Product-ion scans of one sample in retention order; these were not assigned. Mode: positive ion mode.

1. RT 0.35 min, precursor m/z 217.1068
71.9106   3; 88.9699   2;
119.0177   2; 128.9085   7;
130.0183   2; 133.0538   4;
134.8809   2; 147.1156   3;
155.0280   72; 157.0650   15;
157.9397   26; 173.0155   97;
175.9182   10; 184.9923   5;
189.1192   5; 199.0903   100;
200.0163   14

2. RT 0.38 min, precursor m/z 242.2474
66.9662   3; 71.0542   2;
82.0267   3; 82.9760   2;
84.0676   2; 99.1346   5;
102.0919   4; 108.9877   7;
127.0598   2; 157.1917   3;
168.9386   4; 178.1968   3;
181.9550   16; 183.1141   4;
186.9806   6; 189.1351   10;
190.1474   2; 206.2535   8;
208.0926   9; 215.9482   4;
218.8030   2; 222.2357   2;
224.2479   60; 225.1949   31;
225.9863   3; 230.2260   2;
242.2446   100

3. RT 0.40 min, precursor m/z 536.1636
147.0654   14; 149.0448   47;
177.1975   4; 221.0845   11;
225.0459   6; 239.0943   7;
278.9328   6; 281.0510   100;
290.0576   5; 299.0614   59;
320.9908   6; 326.9670   18;
341.0116   10; 344.9780   14;
356.7216   5; 359.0246   9;
390.3807   5; 415.0359   38;
415.1535   6; 457.4740   6;
503.5683   6

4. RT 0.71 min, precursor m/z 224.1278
60.0458   32; 123.1153   10;
124.0685   26; 147.1068   26;
149.0162   17; 163.1854   29;
165.1329   38; 179.0649   15;
182.9601   67; 197.1720   27;
206.1905   91; 208.1195   100;
211.1235   30

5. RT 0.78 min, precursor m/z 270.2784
89.0414   3; 108.9466   2;
121.1143   2; 128.9162   3;
134.1267   3; 136.0139   4;
140.9752   9; 161.1553   5;
164.8555   2; 183.1018   2;
185.0675   13; 187.9615   3;
207.1338   7; 211.2001   7;
212.2012   7; 214.1364   4;
216.2016   4; 224.2481   7;
226.2400   9; 228.2340   5;
234.2936   14; 242.2205   6;
243.2657   5; 252.3038   24;
253.2147   57; 270.2747   100

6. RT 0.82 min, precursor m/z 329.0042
85.1175   3; 130.9525   2;
164.8870   7; 174.9745   15;
185.1807   4; 209.1677   22;
223.2307   4; 239.2577   7;
241.2271   3; 244.9736   6;
247.0753   3; 250.9292   41;
252.2787   10; 253.0235   100;
256.7896   8; 269.1521   14;
284.3004   4; 285.2409   3;
293.0268   2; 299.2365   7;
303.1527   3; 312.1912   12

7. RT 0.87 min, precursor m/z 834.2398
207.1254   6; 208.0270   17;
220.9493   6; 266.9734   5;
268.0043   8; 281.1457   13;
282.0323   5; 283.0698   7;
294.9431   4; 306.2532   6;
341.1613   20; 343.2034   6;
355.2140   39; 356.0976   43;
357.2027   37; 430.1198   4;
465.4880   6; 504.2422   6;
550.3226   8; 627.5186   4;
649.6588   21; 668.8583   8;
720.3776   5; 733.8002   6;
747.6143   100; 748.6756   8;
817.3107   6; 825.5861   21

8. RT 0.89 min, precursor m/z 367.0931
111.0103   5; 151.0325   3;
164.8394   4; 172.0031   4;
193.1302   8; 213.1241   4;
225.1933   2; 226.9279   6;
233.1958   5; 253.2558   5;
257.1757   4; 269.0221   9;
270.0518   5; 279.1054   3;
282.8104   8; 286.8617   2;
287.9505   3; 307.1166   6;
308.9853   100; 322.1098   4;
323.2495   12; 340.1718   31;
341.2793   2; 349.0946   39;
349.9930   20; 351.3750   2

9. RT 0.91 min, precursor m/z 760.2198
221.0388   16; 267.0223   5;
269.1316   14; 281.0065   100;
281.9832   41; 283.0642   35;
286.9976   11; 299.0736   29;
327.0262   8; 341.0313   8;
343.1335   6; 355.1512   17;
357.0085   10; 371.2311   13;
415.8842   10; 429.2036   30;
430.0304   31; 431.2003   39;
503.1163   35; 504.1842   22;
505.1487   96; 575.7118   7;
594.2861   7; 606.7289   6;
715.4866   9; 733.4194   8;
743.1937   14; 750.9536   15

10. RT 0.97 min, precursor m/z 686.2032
221.0510   7; 267.2546   12;
282.1125   4; 285.9870   9;
341.0485   23; 342.0722   8;
343.0074   15; 355.1970   4;
356.2234   4; 371.2124   18;
429.1371   100; 430.2373   56;
431.1543   96; 432.1801   8;
444.8836   4; 446.2828   3;
447.1371   3; 453.1332   7;
489.4288   11; 524.4657   12;
555.5225   4; 565.0377   14;
601.0696   11; 603.9044   7;
636.7698   10; 641.9036   8;
643.0999   10; 668.5528   24

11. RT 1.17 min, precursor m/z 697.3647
181.0736   16; 219.0211   7;
295.3277   26; 323.2778   50;
333.3441   26; 339.9500   26;
468.9137   19; 474.9879   18;
495.1836   14; 512.4245   40;
539.5605   21; 541.4064   10;
575.6277   14; 576.6154   15;
581.0288   13; 606.8792   34;
638.9545   5; 653.7307   13;
678.9718   34; 680.3438   100;
683.3792   16

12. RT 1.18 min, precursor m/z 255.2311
95.0343   2; 97.1252   3;
120.9793   5; 123.0734   9;
125.1006   2; 127.0530   3;
128.1102   3; 135.1084   2;
150.1294   2; 157.0335   5;
160.9584   5; 167.1046   7;
169.1241   6; 193.2407   3;
195.1065   9; 195.9958   3;
199.1472   8; 201.1624   4;
212.2431   2; 214.0105   9;
219.1700   35; 220.2335   5;
225.2333   4; 227.2496   3;
228.2449   8; 236.2771   2;
237.1456   100; 238.1002   19

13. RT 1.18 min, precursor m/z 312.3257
129.9536   9; 151.0964   22;
170.8179   5; 181.1103   24;
183.0796   12; 201.0560   15;
202.0837   6; 206.1024   5;
214.2490   6; 214.8587   13;
224.0375   7; 226.8156   35;
240.9653   7; 249.9251   11;
253.1930   10; 259.9802   12;
264.2942   5; 268.0815   17;
269.0755   10; 270.2175   10;
271.2184   28; 272.0401   32;
277.1523   54; 281.0766   14;
285.1974   8; 294.2585   100;
295.2216   56; 296.1230   28

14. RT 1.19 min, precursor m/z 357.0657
109.0863   46; 121.8545   15;
128.9156   12; 233.0892   14;
247.1119   11; 257.2327   17;
265.2149   58; 266.9517   33;
267.8668   13; 269.0013   100;
270.8756   11; 283.1769   50;
285.1719   33; 287.1161   31;
288.1867   17; 298.9282   19;
309.9965   16; 313.2676   25;
321.3455   17; 327.1717   30;
329.1534   21; 338.9889   64;
340.3161   10; 355.0570   39

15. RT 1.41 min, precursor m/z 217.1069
111.0538   7; 115.0402   3;
124.1031   4; 129.0871   4;
133.0691   2; 134.9726   6;
147.0144   5; 155.1281   93;
157.1342   7; 159.0163   4;
173.1493   100; 175.0787   9;
176.1519   6; 199.0844   72;
199.9721   12; 203.0535   3

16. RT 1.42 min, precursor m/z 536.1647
95.9130   5; 147.0660   12;
149.0446   52; 167.0546   6;
217.2571   5; 221.0830   10;
223.0625   7; 225.8781   6;
281.0507   100; 299.0615   64;
322.0110   7; 326.9673   13;
341.0191   12; 344.9760   13;
359.0275   9; 399.1775   5;
415.0365   48

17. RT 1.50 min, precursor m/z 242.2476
88.0478   9; 97.0131   11;
140.1324   8; 165.1012   8;
168.0682   14; 169.1106   24;
183.0403   12; 185.8993   13;
187.0308   12; 196.1877   7;
198.9960   7; 200.9059   25;
207.1379   33; 210.0662   19;
212.0771   16; 225.2159   100

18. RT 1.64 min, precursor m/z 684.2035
141.0425   3; 221.1916   4;
267.1497   7; 295.3103   3;
341.1353   11; 355.0854   15;
429.1363   100; 445.3227   6;
447.4443   2; 483.0963   4;
489.1643   2; 602.9093   3;
624.2698   3; 651.3480   2;
666.4464   9; 667.3468   2

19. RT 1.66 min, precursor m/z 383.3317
90.9716   11; 137.0524   6;
151.0632   10; 157.1559   13;
159.8383   9; 161.0148   17;
162.9626   4; 176.0071   10;
177.0376   8; 196.7654   5;
221.1710   9; 257.0632   6;
267.1272   5; 284.8435   50;
306.9945   4; 321.1427   15;
323.0554   31; 323.7772   8;
325.1900   14; 327.1103   16;
338.2253   5; 341.2166   19;
341.9337   18; 342.9054   15;
356.0279   8; 365.1849   100;
366.0918   19; 374.8697   10

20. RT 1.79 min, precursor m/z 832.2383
221.1517   3; 223.2122   2;
267.0592   3; 281.0175   22;
299.0264   5; 355.1407   100;
355.7910   5; 429.0609   11;
432.3081   2; 503.2239   24;
517.2658   4; 592.3372   5;
610.3326   5; 633.6464   2;
647.6650   3; 745.6517   23;
770.9506   2; 799.1831   4;
815.2870   4

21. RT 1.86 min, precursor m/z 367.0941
117.1353   3; 122.9622   3;
128.9867   2; 181.0963   2;
199.1306   7; 223.1938   6;
247.1803   5; 267.0875   2;
283.1067   4; 285.1619   3;
290.9242   11; 293.3412   3;
307.0864   7; 307.8916   11;
309.0719   100; 310.3397   4;
311.3383   3; 321.9856   3;
323.2865   10; 340.2579   19;
349.2826   48; 351.2151   10;
351.9583   4; 367.0895   39

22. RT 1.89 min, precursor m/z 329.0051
98.9262   4; 147.0030   4;
173.1511   3; 175.1513   14;
176.9938   14; 183.2222   3;
187.1226   5; 197.1407   2;
203.1824   3; 207.2204   2;
209.0716   13; 230.8547   5;
251.0041   83; 253.0189   100;
255.2764   5; 269.1242   3;
271.1310   3; 286.1835   3;
287.2789   2; 294.1862   4;
310.8169   14

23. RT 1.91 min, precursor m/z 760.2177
265.0692   14; 266.9695   10;
280.9847   50; 282.0715   18;
283.0248   33; 299.0049   18;
299.7833   16; 355.0959   12;
429.1368   31; 430.0399   8;
431.1318   21; 439.2220   7;
503.0549   32; 504.1667   12;
505.1442   100; 575.6244   19;
606.7776   15; 623.6061   6;
659.3164   9; 669.2772   7;
674.8112   11; 676.6357   7;
683.7496   22; 693.6566   6;
700.8120   8; 703.0847   9;
715.8712   10; 741.9908   24

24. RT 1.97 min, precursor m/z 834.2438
207.9205   4; 221.1191   11;
223.0752   4; 268.0619   5;
269.0213   3; 281.0549   3;
282.9760   15; 295.1309   4;
341.1273   5; 343.0482   11;
355.0099   44; 356.0796   20;
357.0964   22; 429.2402   4;
431.2444   14; 503.1123   9;
504.0215   7; 505.1981   4;
577.1047   2; 577.8548   3;
627.7368   10; 639.2763   4;
728.1926   6; 746.6085   4;
747.5834   100; 748.7677   5;
816.6519   2

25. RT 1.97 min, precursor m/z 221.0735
124.9374   10; 133.1317   3;
173.0365   3; 184.2043   4;
193.7707   3; 221.0737   100

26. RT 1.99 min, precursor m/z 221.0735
58.0615   23; 99.0455   13;
103.9757   8; 109.1338   21;
124.9785   4; 133.1462   23;
137.0042   5; 138.9732   13;
151.1160   7; 166.1557   6;
178.1354   10; 179.0855   27;
180.1866   10; 185.0680   14;
193.1258   9; 203.0925   100

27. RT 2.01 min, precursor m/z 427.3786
111.0094   6; 128.9558   12;
185.0281   21; 203.0226   11;
269.1656   100; 287.2909   29;
288.0907   2; 295.3148   3;
297.1816   3; 312.9033   3;
314.3500   4; 315.2507   14;
328.8721   10; 346.9292   3;
367.0349   2; 369.2289   3;
409.0916   12; 410.2210   8

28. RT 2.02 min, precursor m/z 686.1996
261.0898   2; 295.1517   5;
342.0964   5; 343.0825   3;
353.2671   5; 355.1181   4;
356.3215   10; 357.1757   29;
371.3841   3; 397.3928   4;
402.0435   4; 429.2511   37;
430.2826   26; 431.1513   100;
438.3764   3; 448.2613   3;
471.8700   2; 502.9391   3;
601.2115   3; 642.8556   6;
660.6891   2; 667.6414   4

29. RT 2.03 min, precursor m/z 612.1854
222.1772   7; 281.0919   4;
282.0450   5; 334.4043   5;
355.0685   45; 356.1135   53;
357.0436   100; 358.0292   7;
371.2694   8; 373.0744   3;
464.2882   3; 474.3439   18;
489.5040   8; 495.4798   5;
527.0096   7; 531.1740   3;
550.1975   3; 553.2953   4;
561.2456   4; 569.0156   6;
571.7958   5; 576.9805   3;
579.3579   3; 585.7520   5;
589.6215   6; 594.2497   6;
594.9218   19; 603.6619   2

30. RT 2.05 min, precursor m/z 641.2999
267.8371   13; 295.1353   8;
335.0420   5; 340.3159   7;
510.6624   18; 520.9368   36;
556.7946   43; 567.4337   8;
592.0675   8; 595.0090   12;
598.1887   33; 623.3726   23;
624.4033   100

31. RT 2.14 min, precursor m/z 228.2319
81.0784   19; 99.1092   10;
107.9245   6; 111.1136   13;
124.0664   19; 138.9463   15;
141.1381   4; 165.0656   10;
172.1509   17; 186.1269   34;
192.9335   39; 200.2003   8;
211.1837   100; 212.1769   13

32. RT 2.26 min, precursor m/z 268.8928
102.0540   2; 114.0650   2;
123.1118   3; 137.1053   3;
140.9541   2; 155.0755   3;
163.1759   4; 165.1721   3;
177.0706   3; 209.2080   6;
211.1211   7; 216.0927   2;
223.2584   5; 224.7922   3;
233.2657   21; 241.0797   8;
251.1256   100; 252.1757   7

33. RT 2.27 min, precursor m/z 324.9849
95.0455   3; 109.1492   5;
127.0130   6; 133.0242   10;
165.0677   12; 173.1820   4;
184.9151   8; 194.1566   4;
211.2483   11; 221.1831   9;
236.1935   5; 238.8909   10;
240.9701   6; 242.9295   4;
245.2166   7; 247.0039   3;
248.8418   5; 251.2068   11;
264.9520   27; 279.3311   13;
282.2002   3; 283.0912   10;
285.0220   3; 289.2144   13;
293.2662   9; 294.9147   3;
307.1882   100; 307.8873   3

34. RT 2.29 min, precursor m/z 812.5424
207.9845   24; 222.1836   3;
356.3484   5; 454.2277   6;
499.0182   3; 605.7154   19;
625.9842   5; 626.8545   8;
627.6303   100; 628.9070   5;
655.6984   4; 657.0801   7;
714.7050   3; 716.2045   2;
725.6447   7; 727.9455   8;
754.3411   2; 794.8858   10

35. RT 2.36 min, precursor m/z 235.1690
121.1366   21; 123.0288   14;
125.0354   5; 129.0492   24;
130.1272   6; 133.1780   2;
137.0973   3; 138.1356   5;
149.1925   7; 155.1820   4;
161.1568   15; 165.1385   19;
173.1150   4; 177.1441   26;
179.1237   94; 189.2355   12;
193.9907   12; 207.0898   26;
217.2437   100

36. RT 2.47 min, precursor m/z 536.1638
147.0652   15; 149.0446   40;
178.1537   6; 221.0827   9;
223.0632   13; 225.9700   6;
226.7614   6; 274.2300   5;
274.2564   6; 281.0507   100;
299.0608   62; 326.9666   8;
341.0160   14; 344.9771   15;
415.0366   53; 443.3565   7

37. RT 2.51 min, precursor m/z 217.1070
89.0258   4; 95.0878   3;
111.0298   8; 124.9314   5;
129.1455   2; 154.9544   100;
157.0393   5; 161.0688   3;
172.9910   61; 189.0332   3;
199.0122   73

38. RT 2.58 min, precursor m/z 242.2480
81.0694   5; 88.0698   13;
114.0355   3; 119.0228   2;
123.1314   7; 135.0507   8;
136.0959   3; 160.8626   8;
162.8449   29; 167.9501   2;
169.0927   6; 183.9831   11;
185.0419   5; 187.1908   5;
197.8778   3; 200.2169   2;
206.1011   6; 224.0558   34;
225.1436   100; 226.2765   3

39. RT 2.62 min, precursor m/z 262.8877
142.9383   48; 164.9202   100;
262.8877   16

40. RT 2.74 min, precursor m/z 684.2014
221.0891   8; 319.2905   3;
341.1649   16; 347.0415   3;
355.1112   21; 358.9193   3;
383.1273   4; 411.2274   5;
429.0325   100; 476.3481   3;
509.5057   3; 563.4158   4;
568.3326   4; 569.6096   5;
585.6046   5; 586.9991   4;
592.4338   4; 607.4224   3;
611.4322   4; 621.4229   7;
623.6624   4; 639.5317   7;
652.3950   8; 665.2695   4;
666.3184   13; 667.3901   22;
672.5549   20; 675.5531   16

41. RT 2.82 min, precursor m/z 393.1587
148.8961   6; 149.8848   6;
154.9724   9; 170.9453   5;
221.0306   6; 243.0639   5;
265.1053   5; 267.1141   5;
281.0951   7; 287.2076   6;
291.0755   5; 293.2153   5;
309.2126   10; 313.2043   5;
322.1166   5; 330.1580   6;
331.2791   6; 337.1579   29;
338.2272   6; 347.2792   29;
348.2837   19; 357.2012   17;
358.1266   5; 361.4151   6;
375.1907   100; 376.2837   37;
384.3893   43; 385.1708   6

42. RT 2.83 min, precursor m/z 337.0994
152.0185   3; 154.9317   3;
159.9734   32; 161.0800   20;
161.9874   100; 175.9985   49;
177.0701   7; 178.0935   6;
187.1210   5; 197.1996   5;
203.1041   3; 212.0219   6;
213.0871   4; 217.0517   8;
218.1021   12; 219.0581   71;
221.0931   8; 222.0519   8;
225.2421   5; 235.1896   5;
251.1167   4; 257.1614   4;
262.7662   3; 274.0201   5;
295.1993   3; 309.1824   4;
319.1714   60; 320.1816   6

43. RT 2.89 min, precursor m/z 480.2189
165.0325   3; 218.0818   11;
253.2263   4; 263.1261   96;
263.8262   3; 334.2871   3;
350.2868   4; 389.3560   2;
417.3111   10; 431.9616   3;
433.0580   8; 434.2168   26;
435.3024   100; 436.3400   4;
444.3968   3; 448.3586   3;
449.9898   3; 462.2758   22;
463.3511   8; 471.6898   38;
472.4389   10

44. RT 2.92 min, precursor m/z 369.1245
90.0545   4; 91.0540   3;
116.0327   4; 116.0703   8;
160.0424   27; 161.0462   17;
162.0382   100; 174.0384   3;
176.0703   7; 202.0318   5;
203.0811   5; 208.0966   8;
217.0639   9; 218.0669   9;
219.0587   42; 219.0788   3;
220.0421   3; 221.0465   3;
222.0372   16; 234.0576   6;
236.0521   7; 319.0912   4;
337.1023   25

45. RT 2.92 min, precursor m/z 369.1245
115.9658   3; 159.9538   25;
160.9530   21; 161.9532   100;
208.0175   18; 209.0827   4;
210.1359   5; 234.0076   5;
337.1678   19; 351.2275   5

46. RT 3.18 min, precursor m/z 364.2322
94.9994   9; 96.9945   19;
98.9381   16; 100.9988   12;
109.0292   12; 111.0271   7;
112.9270   14; 114.9732   19;
122.9692   21; 124.9689   5;
142.9679   5; 154.9937   9;
156.9905   7; 165.0246   9;
168.9976   24; 183.1075   8;
251.1571   15; 267.1447   7;
283.1783   5; 290.1330   19;
301.0714   100; 307.0697   5;
308.0841   32; 319.1545   11;
332.3353   6; 346.1833   59;
347.2276   11; 355.7014   5

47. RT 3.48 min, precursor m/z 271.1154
85.0723   6; 112.0781   8;
123.0724   8; 124.1203   4;
124.9941   6; 128.9115   5;
134.0877   9; 137.0062   35;
138.0833   39; 140.1466   29;
144.0804   6; 147.0941   21;
154.0213   8; 156.1821   13;
163.0258   28; 171.0305   45;
175.1640   22; 183.1580   8;
189.0223   9; 197.1292   100;
200.1845   21; 213.9818   28;
215.1500   26; 217.2637   17;
235.1433   19; 253.1440   93;
254.1986   38; 262.1694   41

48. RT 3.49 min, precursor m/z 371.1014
90.1253   3; 100.8750   3;
113.0389   3; 149.0442   7;
172.9327   3; 180.0885   3;
190.9335   3; 255.1010   3;
266.9985   63; 280.8201   3;
281.0501   12; 285.0092   100;
299.0626   10; 329.8377   14;
347.8475   11; 355.0697   19

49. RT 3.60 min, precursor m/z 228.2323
87.9033   44; 98.9761   27;
110.1097   7; 111.0711   6;
112.0995   6; 124.1353   6;
125.9668   12; 128.0269   8;
129.0136   14; 137.1305   8;
140.0860   8; 140.9781   25;
142.0821   19; 151.1664   20;
155.1782   32; 160.0837   13;
163.2005   9; 169.1526   9;
170.1846   9; 184.0233   14;
193.0659   28; 198.0502   12;
199.2450   13; 200.1912   24;
210.0872   73; 211.1154   100

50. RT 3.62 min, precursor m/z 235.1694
109.0488   2; 122.0119   3;
135.1405   3; 136.8571   4;
139.1270   4; 157.0572   3;
175.1726   4; 179.0144   35;
180.1701   12; 189.1155   11;
191.1194   13; 217.0691   100;
218.0636   8

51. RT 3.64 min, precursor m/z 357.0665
91.8914   6; 102.1329   5;
182.0249   27; 198.0525   37;
266.9968   11; 268.9953   65;
285.0096   22; 286.0090   15;
287.0064   100; 297.3046   6;
357.0662   49

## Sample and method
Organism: Homo sapiens
Mass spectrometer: LTQ Orbitrap Velos
Method: lipidomics, positive mode
Treatment: MERS-CoV delta35 mutant infection
Time: 0 hours
Material: Calu-3 2B4 cells
Data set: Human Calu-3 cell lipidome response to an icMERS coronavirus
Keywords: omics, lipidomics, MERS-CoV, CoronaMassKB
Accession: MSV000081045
